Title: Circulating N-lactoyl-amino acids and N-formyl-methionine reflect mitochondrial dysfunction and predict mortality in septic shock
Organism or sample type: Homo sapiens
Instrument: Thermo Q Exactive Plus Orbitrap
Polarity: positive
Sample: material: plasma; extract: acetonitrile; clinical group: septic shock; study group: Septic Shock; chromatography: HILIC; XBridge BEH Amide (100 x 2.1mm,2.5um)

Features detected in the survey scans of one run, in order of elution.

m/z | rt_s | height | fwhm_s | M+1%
80.948 | 232 | 5.3e5 | 15 | -
269.088 | 232 | 5.2e5 | 5 | -
338.087 | 232 | 4.9e5 | 5 | -
298.115 | 232 | 4.5e5 | 5 | -
269.138 | 232 | 4.2e5 | 5 | -
337.142 | 232 | 3.4e5 | 8 | -
166.072 | 232 | 3.1e5 | 11 | -
530.333 | 232 | 3.0e5 | 5 | -
535.288 | 232 | 2.6e5 | 5 | -
260.070 | 232 | 2.2e5 | 5 | -
300.057 | 232 | 2.1e5 | 4 | -
533.272 | 232 | 2.1e5 | 4 | -
82.945 | 232 | 2.1e5 | 14 | -
346.064 | 232 | 1.8e5 | 6 | -
125.071 | 232 | 1.7e5 | 37 | -
134.060 | 232 | 1.7e5 | 5 | -
369.133 | 232 | 1.6e5 | 6 | -
249.021 | 232 | 1.4e5 | 6 | -
206.118 | 232 | 1.4e5 | 7 | -
96.922 | 232 | 1.4e5 | 14 | -
408.179 | 232 | 1.4e5 | 7 | -
89.035 | 232 | 1.3e5 | 11 | -
299.237 | 232 | 1.2e5 | 5 | -
350.087 | 232 | 1.2e5 | 5 | -
225.061 | 232 | 1.2e5 | 5 | -
553.294 | 232 | 1.1e5 | 4 | -
179.074 | 232 | 1.1e5 | 5 | -
188.092 | 232 | 1.0e5 | 16 | -
301.253 | 232 | 8.8e4 | 5 | -
289.060 | 232 | 8.6e4 | 14 | -
505.167 | 232 | 8.5e4 | 12 | -
570.321 | 232 | 7.3e4 | 5 | -
343.006 | 232 | 7.1e4 | 5 | -
330.137 | 232 | 7.0e4 | 10 | -
198.862 | 232 | 6.7e4 | 12 | -
180.087 | 232 | 6.5e4 | 10 | -
287.100 | 233 | 7.2e5 | 12 | 14
523.315 | 233 | 6.5e5 | 5 | 28
720.216 | 233 | 4.2e5 | 6 | 35
331.115 | 233 | 3.9e5 | 4 | -
